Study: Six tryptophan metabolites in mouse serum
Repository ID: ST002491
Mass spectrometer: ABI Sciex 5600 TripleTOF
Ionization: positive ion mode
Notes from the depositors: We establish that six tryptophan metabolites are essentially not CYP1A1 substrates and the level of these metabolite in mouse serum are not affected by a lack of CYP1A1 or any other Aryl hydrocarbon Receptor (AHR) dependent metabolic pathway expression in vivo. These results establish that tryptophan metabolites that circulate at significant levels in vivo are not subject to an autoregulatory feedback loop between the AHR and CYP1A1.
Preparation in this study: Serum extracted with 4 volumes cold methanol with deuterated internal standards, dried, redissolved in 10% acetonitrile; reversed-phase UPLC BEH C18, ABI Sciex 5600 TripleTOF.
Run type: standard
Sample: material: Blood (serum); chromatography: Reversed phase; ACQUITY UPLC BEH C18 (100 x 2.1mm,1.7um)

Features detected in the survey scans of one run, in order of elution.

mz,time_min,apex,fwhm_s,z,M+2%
265.861,0.20,9.9e1,10,-,-
310.848,0.24,2.3e2,19,-,-
295.850,0.24,1.9e2,21,-,-
385.223,0.24,1.7e2,14,-,-
256.892,0.24,1.0e2,21,-,-
69.014,0.24,1.0e2,17,-,-
158.153,0.24,9.2e1,21,-,-
123.043,0.24,8.5e1,12,-,-
338.843,0.24,8.1e1,17,-,-
223.907,0.24,7.2e1,33,-,-
390.256,0.28,1.5e2,26,-,-
193.082,0.28,8.5e1,12,-,-
392.285,0.36,1.4e2,36,-,-
336.864,0.40,1.3e2,29,-,-
214.914,0.40,9.7e1,26,-,-
281.898,0.40,8.0e1,17,-,-
287.150,0.40,6.2e1,19,-,-
475.287,0.44,1.4e2,36,-,-
505.330,0.44,1.2e2,24,-,-
297.083,0.44,1.1e2,26,-,-
302.165,0.44,1.0e2,24,-,-
583.406,0.44,6.8e1,24,-,-
293.855,0.48,3.5e2,67,-,-
277.860,0.48,2.2e2,14,-,-
155.002,0.48,1.6e2,17,-,-
239.090,0.48,1.5e2,62,-,-
355.849,0.48,1.4e2,19,-,-
297.878,0.48,1.2e2,43,-,-
177.948,0.48,1.1e2,19,-,-
274.170,0.48,1.1e2,38,-,-
129.956,0.48,1.0e2,14,-,-
820.864,0.48,9.9e1,19,-,-
151.074,0.48,7.9e1,33,-,-
519.135,0.48,7.8e1,12,-,-
64.006,0.48,7.2e1,29,-,-
53.939,0.48,6.8e1,19,-,-
453.782,0.52,9.5e1,38,-,-
315.840,0.52,8.2e1,24,-,-
330.843,0.52,8.0e1,36,-,-
341.093,0.56,9.3e1,14,-,-
